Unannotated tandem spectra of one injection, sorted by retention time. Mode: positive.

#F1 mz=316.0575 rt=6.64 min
(273.0395, 11)
(288.0625, 11)
(301.0344, 141)
(302.0385, 25)
(316.0574, 1000)

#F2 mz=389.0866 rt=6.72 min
(151.0740, 26)
(153.0527, 24)
(167.0690, 44)
(181.0495, 58)
(203.0692, 25)
(207.1014, 59)
(221.0794, 33)
(223.0940, 38)
(235.0959, 59)
(327.1911, 27)
(329.1736, 24)
(332.0524, 87)
(345.2002, 60)
(347.0757, 1000)
(353.1928, 127)
(357.0938, 35)
(371.1816, 55)
(389.0841, 364)

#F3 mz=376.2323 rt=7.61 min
(113.0592, 1000)
(131.9880, 100)
(139.0724, 330)
(153.0900, 88)
(155.0678, 386)
(172.0698, 156)
(197.1137, 127)
(204.0659, 241)
(213.1089, 754)
(218.0452, 81)
(232.0613, 84)
(250.0695, 178)
(292.0816, 384)
(297.0883, 129)
(309.1263, 83)
(344.1529, 92)
(358.2034, 243)
(358.2386, 114)

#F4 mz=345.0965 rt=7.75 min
(315.0496, 159)
(330.0731, 140)
(345.0964, 1000)

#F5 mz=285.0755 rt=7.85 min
(257.0442, 35)
(270.0521, 148)
(285.0749, 1000)

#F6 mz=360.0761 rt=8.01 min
(65.9666, 6)
(70.9943, 6)
(103.0916, 5)
(123.0794, 5)
(134.0596, 6)
(154.9934, 5)
(166.1189, 6)
(179.0343, 6)
(180.8412, 6)
(258.2694, 6)
(273.8484, 6)
(304.2077, 5)
(317.0676, 6)
(342.1755, 9)
(342.2115, 13)
(345.0580, 22)
(349.0078, 6)
(360.0761, 1000)

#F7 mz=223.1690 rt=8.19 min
(109.0645, 146)
(121.1009, 110)
(123.0799, 62)
(145.1006, 59)
(147.1166, 74)
(149.0961, 75)
(151.1117, 152)
(163.1118, 97)
(163.1478, 86)
(165.1272, 99)
(177.1271, 98)
(177.1635, 71)
(187.1476, 62)
(203.0488, 86)
(205.1220, 138)
(205.1580, 198)
(217.0646, 142)
(223.1667, 1000)

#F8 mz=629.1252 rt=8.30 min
(123.0426, 18)
(149.0229, 55)
(149.0953, 18)
(171.1382, 30)
(193.0492, 190)
(219.0646, 32)
(229.1413, 34)
(233.0430, 30)
(237.0744, 36)
(249.0754, 211)
(289.0673, 60)
(315.0844, 21)
(397.0907, 117)
(401.2760, 19)
(407.0739, 25)
(437.0824, 55)
(481.1111, 108)
(629.1253, 1000)

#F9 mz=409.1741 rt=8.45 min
(107.0856, 92)
(109.1014, 89)
(135.0801, 74)
(135.1166, 67)
(181.0843, 81)
(193.0844, 67)
(195.1001, 105)
(207.1001, 87)
(211.0934, 76)
(223.0952, 67)
(237.1104, 81)
(251.1258, 79)
(293.1747, 65)
(307.1544, 71)
(349.1996, 168)
(373.1982, 111)
(391.2057, 68)
(409.1746, 1000)

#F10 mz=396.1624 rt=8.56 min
(111.0048, 338)
(115.0749, 216)
(123.0412, 140)
(191.1039, 1000)
(229.1417, 137)
(230.1432, 163)
(333.2000, 240)
(360.1884, 136)
(383.9980, 416)
(385.0021, 242)

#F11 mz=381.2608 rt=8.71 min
(93.0694, 13)
(95.0850, 17)
(109.1005, 17)
(135.1161, 15)
(149.0591, 22)
(151.0737, 16)
(165.0889, 17)
(171.0620, 35)
(181.0831, 13)
(185.1142, 14)
(191.1064, 40)
(209.0775, 14)
(235.1302, 40)
(265.1399, 14)
(319.2238, 23)
(321.2389, 15)
(349.1955, 13)
(381.2591, 1000)

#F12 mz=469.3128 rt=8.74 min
(215.0889, 18)
(259.1150, 333)
(260.1183, 28)
(261.1308, 13)
(469.3132, 1000)

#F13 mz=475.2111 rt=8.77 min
(107.0488, 262)
(107.0859, 14)
(109.1016, 14)
(137.0599, 14)
(147.0443, 14)
(229.1412, 34)
(261.1092, 31)
(261.1475, 15)
(275.1627, 24)
(291.1548, 32)
(303.1593, 14)
(307.1527, 15)
(327.1583, 87)
(369.1687, 275)
(395.2401, 65)
(415.2067, 53)
(443.2411, 15)
(475.2108, 1000)

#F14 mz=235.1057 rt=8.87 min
(111.0534, 186)
(151.0389, 500)
(152.0422, 18)
(235.1059, 1000)

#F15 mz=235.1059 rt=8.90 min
(111.0533, 171)
(151.0388, 458)
(235.1058, 1000)

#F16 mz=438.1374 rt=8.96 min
(219.0551, 42)
(220.0702, 29)
(233.0734, 92)
(247.0929, 28)
(274.1130, 44)
(275.1206, 124)
(313.0308, 54)
(327.0470, 35)
(335.1689, 34)
(353.1910, 56)
(354.0699, 73)
(354.1994, 70)
(392.1055, 142)
(397.1086, 92)
(410.1162, 920)
(415.1216, 1000)
(433.1330, 982)
(438.1385, 252)

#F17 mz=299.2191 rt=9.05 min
(95.0849, 465)
(109.1004, 447)
(132.9952, 476)
(159.1172, 450)
(197.1310, 469)
(229.1219, 874)
(239.1076, 418)
(239.1443, 480)
(239.1786, 979)
(243.1366, 420)
(253.1592, 512)
(253.1940, 1000)
(255.1712, 417)
(257.1539, 464)
(257.1884, 553)
(281.1153, 478)
(281.1552, 560)
(281.1893, 981)

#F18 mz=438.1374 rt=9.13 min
(185.1149, 91)
(193.0836, 49)
(205.0433, 77)
(219.0588, 65)
(275.1210, 110)
(277.1416, 69)
(298.0085, 46)
(299.0168, 49)
(344.0507, 62)
(349.1985, 46)
(354.0698, 65)
(382.0865, 44)
(392.1045, 141)
(410.1165, 1000)
(415.1206, 263)
(432.0014, 50)
(433.1322, 271)
(438.1371, 84)

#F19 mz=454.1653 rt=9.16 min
(107.0859, 547)
(115.0756, 1000)
(121.1013, 290)
(123.0802, 292)
(125.0963, 307)
(149.0939, 310)
(151.0740, 272)
(178.0863, 462)
(189.9414, 261)
(195.0636, 262)
(209.1167, 328)
(239.1258, 423)
(240.1303, 313)
(364.8260, 288)
(365.1952, 498)
(384.0757, 449)
(391.2463, 423)
(449.1490, 341)

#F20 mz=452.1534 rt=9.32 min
(447.1479, 1000)

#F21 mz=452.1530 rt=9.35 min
(207.0470, 59)
(247.0923, 55)
(249.0938, 149)
(262.1002, 76)
(289.1360, 81)
(290.1349, 56)
(350.1776, 154)
(406.1206, 100)
(407.1215, 56)
(411.1252, 103)
(412.1272, 96)
(424.1320, 510)
(425.1339, 289)
(429.1374, 971)
(430.1389, 667)
(447.1484, 905)
(448.1481, 1000)
(452.1544, 237)

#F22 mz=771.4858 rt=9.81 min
(771.4849, 1000)

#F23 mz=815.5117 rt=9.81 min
(815.5106, 1000)
(815.6397, 37)
(815.7014, 36)

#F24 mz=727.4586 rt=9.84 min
(727.4591, 1000)

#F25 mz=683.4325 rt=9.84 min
(683.4324, 1000)

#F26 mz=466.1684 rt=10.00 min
(109.1006, 35)
(219.0577, 62)
(233.0728, 74)
(247.0897, 42)
(303.1524, 85)
(312.0228, 37)
(313.0298, 42)
(372.0787, 74)
(382.1013, 59)
(384.1180, 51)
(396.0999, 49)
(400.1126, 33)
(410.1152, 41)
(420.1381, 145)
(425.1407, 33)
(438.1475, 1000)
(443.1512, 177)
(461.1627, 216)

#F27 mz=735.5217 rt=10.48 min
(735.5208, 1000)

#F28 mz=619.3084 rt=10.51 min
(93.9497, 7)
(186.1758, 7)
(229.1414, 11)
(283.7689, 6)
(334.7963, 7)
(360.3130, 6)
(361.2329, 7)
(367.2450, 8)
(396.9144, 6)
(417.9013, 7)
(419.2778, 8)
(447.7004, 7)
(449.2809, 7)
(485.9377, 7)
(499.3633, 41)
(576.3239, 7)
(606.0420, 8)
(619.3054, 1000)

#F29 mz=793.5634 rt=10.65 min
(793.5633, 1000)

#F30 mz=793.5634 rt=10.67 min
(792.5328, 25)
(793.5637, 1000)

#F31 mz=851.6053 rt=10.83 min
(779.2875, 8)
(851.6042, 1000)

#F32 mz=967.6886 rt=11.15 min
(62.9999, 6)
(85.0393, 7)
(108.0132, 8)
(110.1498, 7)
(122.1436, 7)
(171.1791, 8)
(180.8492, 7)
(195.2133, 7)
(220.9145, 8)
(331.8095, 7)
(421.1239, 8)
(967.6876, 1000)

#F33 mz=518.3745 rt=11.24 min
(53.0761, 22)
(59.9364, 24)
(125.0427, 25)
(129.1694, 30)
(144.8923, 26)
(159.9060, 24)
(173.8311, 26)
(210.0526, 25)
(304.1812, 30)
(316.7055, 25)
(337.9883, 24)
(341.3562, 26)
(388.3577, 23)
(417.2559, 40)
(417.4387, 23)
(518.3725, 1000)

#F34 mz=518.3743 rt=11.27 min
(51.0760, 20)
(78.0267, 21)
(87.0439, 29)
(88.9185, 23)
(120.9651, 23)
(141.8409, 25)
(238.7857, 22)
(243.1347, 28)
(283.7275, 26)
(294.3417, 28)
(304.0036, 23)
(361.1923, 106)
(384.8556, 28)
(417.2532, 66)
(518.3735, 1000)

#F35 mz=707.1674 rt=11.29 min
(57.0014, 20)
(141.0921, 20)
(324.7435, 22)
(402.0500, 21)
(423.1971, 32)
(460.2305, 24)
(519.1448, 19)
(707.1672, 1000)

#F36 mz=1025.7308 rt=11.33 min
(51.9874, 8)
(64.9307, 8)
(64.9692, 9)
(70.0590, 9)
(79.0388, 9)
(248.7265, 14)
(261.8982, 12)
(273.7289, 9)
(281.0416, 8)
(333.2607, 11)
(405.0743, 9)
(410.8850, 8)
(430.8240, 10)
(465.5524, 11)
(510.7275, 10)
(817.9567, 9)
(842.1083, 8)
(1025.7288, 1000)

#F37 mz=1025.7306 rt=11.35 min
(206.4855, 20)
(989.6511, 19)
(1025.7279, 1000)

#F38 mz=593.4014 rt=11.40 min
(89.0599, 37)
(98.9132, 23)
(109.1007, 20)
(127.1712, 21)
(133.0860, 67)
(167.9967, 21)
(175.0389, 21)
(207.9235, 20)
(211.0949, 36)
(215.1781, 31)
(286.1436, 21)
(312.1350, 21)
(337.1658, 36)
(379.0023, 20)
(481.2772, 57)
(506.0331, 20)
(555.3616, 34)
(593.3960, 1000)

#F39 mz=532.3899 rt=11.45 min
(60.0505, 208)
(78.0691, 177)
(89.0594, 189)
(115.0163, 196)
(137.8483, 186)
(142.9282, 185)
(145.1234, 205)
(151.0191, 209)
(184.7822, 206)
(185.7883, 201)
(236.1340, 190)
(375.2091, 1000)
(429.9128, 201)
(431.2683, 772)
(439.9806, 237)
(464.1903, 560)
(474.3989, 440)

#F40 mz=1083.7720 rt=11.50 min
(58.9091, 16)
(152.0223, 16)
(172.1290, 17)
(237.1791, 18)
(269.9499, 16)
(289.3114, 17)
(425.3482, 16)
(471.0562, 16)
(485.2320, 17)
(488.3280, 16)
(496.0123, 15)
(505.1863, 17)
(614.4567, 23)
(699.5808, 24)
(791.8007, 22)
(809.9327, 16)
(827.0150, 21)
(1083.7703, 1000)

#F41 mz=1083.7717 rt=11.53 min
(65.0673, 13)
(83.0430, 12)
(110.0472, 13)
(120.8739, 14)
(144.9330, 15)
(202.2521, 14)
(263.7349, 14)
(284.9855, 20)
(322.1814, 14)
(382.4709, 13)
(469.5023, 12)
(475.3798, 14)
(522.7937, 15)
(548.7980, 16)
(801.2375, 14)
(958.9254, 20)
(1031.2615, 13)
(1083.7698, 1000)

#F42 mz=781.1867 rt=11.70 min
(51.9383, 53)
(64.8869, 63)
(70.0438, 58)
(140.1760, 55)
(142.0511, 56)
(155.8318, 58)
(195.1043, 64)
(208.0904, 53)
(317.6945, 58)
(327.8686, 62)
(410.2324, 64)
(483.2768, 64)
(654.6815, 66)
(781.1860, 1000)

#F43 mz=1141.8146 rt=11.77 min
(69.8893, 50)
(88.8778, 44)
(99.1268, 54)
(106.9749, 48)
(167.1393, 55)
(181.0381, 54)
(195.1628, 58)
(199.0621, 59)
(263.1311, 57)
(368.2149, 50)
(370.8200, 54)
(407.3009, 53)
(558.9926, 49)
(676.0322, 81)
(1059.1709, 53)
(1141.8160, 1000)

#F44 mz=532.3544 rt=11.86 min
(66.0038, 20)
(82.8820, 20)
(87.0381, 21)
(125.1047, 27)
(178.1022, 21)
(186.1339, 25)
(284.9185, 25)
(291.1410, 23)
(319.1078, 66)
(334.7570, 25)
(375.1709, 1000)
(393.1815, 37)
(431.2332, 512)
(464.1905, 25)
(487.2967, 102)
(517.4180, 24)

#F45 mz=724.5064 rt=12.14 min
(54.9593, 71)
(83.0857, 72)
(85.0307, 72)
(263.8576, 74)
(273.7201, 70)
(279.0019, 63)
(385.4182, 94)
(416.7818, 63)
(439.1994, 113)
(477.3708, 104)
(495.2645, 306)
(511.2589, 997)
(511.7771, 78)
(551.3209, 201)
(567.3220, 1000)
(623.3801, 458)

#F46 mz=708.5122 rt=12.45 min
(58.9277, 37)
(64.0722, 37)
(89.0594, 44)
(105.8853, 38)
(119.8440, 39)
(123.8443, 38)
(132.9553, 40)
(257.1377, 42)
(303.6770, 43)
(307.9258, 37)
(382.1127, 37)
(439.2022, 91)
(468.4879, 36)
(495.2646, 924)
(551.3280, 1000)
(573.0906, 39)
(607.3890, 345)
(698.2375, 40)

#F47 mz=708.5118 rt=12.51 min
(62.0682, 29)
(118.0212, 32)
(202.0435, 33)
(271.3193, 37)
(291.7703, 31)
(293.8765, 37)
(296.7303, 35)
(309.2744, 33)
(375.2958, 37)
(439.2011, 91)
(451.7258, 35)
(495.2652, 1000)
(510.9882, 35)
(551.3282, 871)
(607.3879, 276)
(683.5915, 37)

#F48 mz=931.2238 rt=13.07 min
(90.8743, 42)
(103.0716, 40)
(121.8548, 39)
(124.0364, 45)
(215.2590, 41)
(237.1400, 39)
(368.7085, 40)
(472.4679, 42)
(507.9908, 49)
(662.9792, 69)
(669.4459, 40)
(684.8506, 43)
(756.0391, 47)
(808.4778, 42)
(897.3228, 45)
(931.2198, 1000)

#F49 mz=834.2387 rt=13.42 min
(91.0575, 200)
(149.0450, 218)
(167.0549, 546)
(225.0423, 380)
(239.0942, 870)
(240.0971, 205)
(241.0928, 192)
(285.0104, 177)
(299.0609, 1000)
(300.0619, 332)
(301.0612, 351)
(355.0694, 685)
(356.0702, 369)
(357.0672, 568)
(359.0285, 435)
(360.0292, 188)
(361.0249, 282)
(373.0805, 238)

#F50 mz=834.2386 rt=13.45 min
(91.0567, 266)
(167.0550, 480)
(225.0429, 274)
(239.0947, 855)
(240.0951, 226)
(241.0913, 199)
(285.0085, 193)
(299.0613, 1000)
(300.0623, 340)
(301.0585, 379)
(344.9753, 182)
(355.0688, 851)
(356.0700, 476)
(357.0669, 555)
(359.0275, 422)
(360.0301, 207)
(361.0266, 246)
(373.0817, 211)

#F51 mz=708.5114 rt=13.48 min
(59.9634, 45)
(85.0941, 41)
(113.9925, 40)
(119.1535, 41)
(141.0889, 57)
(161.9464, 41)
(288.7552, 37)
(309.2762, 49)
(309.7361, 37)
(311.2920, 39)
(324.9357, 37)
(382.0435, 44)
(439.1999, 94)
(495.2647, 1000)
(551.3267, 973)
(605.3005, 49)
(607.3899, 393)
(650.0236, 43)

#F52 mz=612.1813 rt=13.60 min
(91.0570, 385)
(114.0731, 132)
(167.0552, 282)
(239.0946, 580)
(240.0955, 160)
(241.0917, 268)
(285.0089, 185)
(287.0102, 150)
(299.0612, 388)
(300.0620, 185)
(301.0588, 357)
(303.0195, 135)
(355.0691, 639)
(356.0699, 386)
(357.0672, 1000)
(373.0797, 111)
(375.0775, 205)
(420.9924, 186)

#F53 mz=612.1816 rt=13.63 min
(91.0569, 421)
(114.0729, 131)
(167.0550, 300)
(239.0944, 587)
(240.0950, 178)
(241.0913, 253)
(285.0086, 211)
(287.0099, 124)
(299.0609, 392)
(300.0615, 179)
(301.0585, 312)
(303.0193, 125)
(355.0688, 586)
(356.0693, 396)
(357.0668, 1000)
(373.0793, 113)
(375.0770, 208)
(420.9919, 187)

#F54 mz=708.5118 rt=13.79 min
(85.0853, 41)
(110.1026, 39)
(143.8789, 45)
(158.8131, 39)
(181.8917, 42)
(206.9769, 42)
(221.8306, 43)
(265.7473, 43)
(311.2907, 71)
(350.1248, 40)
(405.9504, 39)
(439.1967, 84)
(445.4663, 43)
(495.2647, 1000)
(551.3271, 950)
(597.2310, 41)
(607.3887, 313)
(663.4499, 47)

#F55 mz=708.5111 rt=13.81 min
(52.9848, 38)
(58.9753, 42)
(72.9355, 35)
(112.9621, 55)
(153.0901, 40)
(183.9229, 49)
(187.8169, 49)
(296.1689, 40)
(298.1394, 38)
(309.2791, 55)
(381.6853, 35)
(384.6615, 35)
(439.1998, 76)
(495.2647, 924)
(551.3274, 1000)
(607.3903, 339)
(648.9565, 34)
(705.2513, 38)

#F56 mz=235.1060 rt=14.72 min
(111.0532, 173)
(113.9634, 12)
(131.9738, 18)
(151.0386, 489)
(175.0740, 10)
(175.1116, 14)
(175.1475, 11)
(199.1477, 12)
(217.1223, 16)
(217.1586, 17)
(229.9278, 15)
(235.1059, 1000)

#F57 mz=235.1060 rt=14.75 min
(111.0534, 183)
(131.9736, 14)
(151.0388, 478)
(157.1002, 10)
(175.1109, 10)
(175.1469, 11)
(189.1264, 12)
(189.1624, 10)
(193.1210, 11)
(207.0521, 11)
(217.0841, 13)
(217.1219, 10)
(217.1594, 19)
(229.9264, 15)
(235.1062, 1000)

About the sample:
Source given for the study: environmental samples
Acquired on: LTQ Orbitrap Elite
Material: aerosol
Latitude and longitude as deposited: 32.87 N, 117.25 W
Method: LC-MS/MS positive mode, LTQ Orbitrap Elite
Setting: coastal air
Dataset: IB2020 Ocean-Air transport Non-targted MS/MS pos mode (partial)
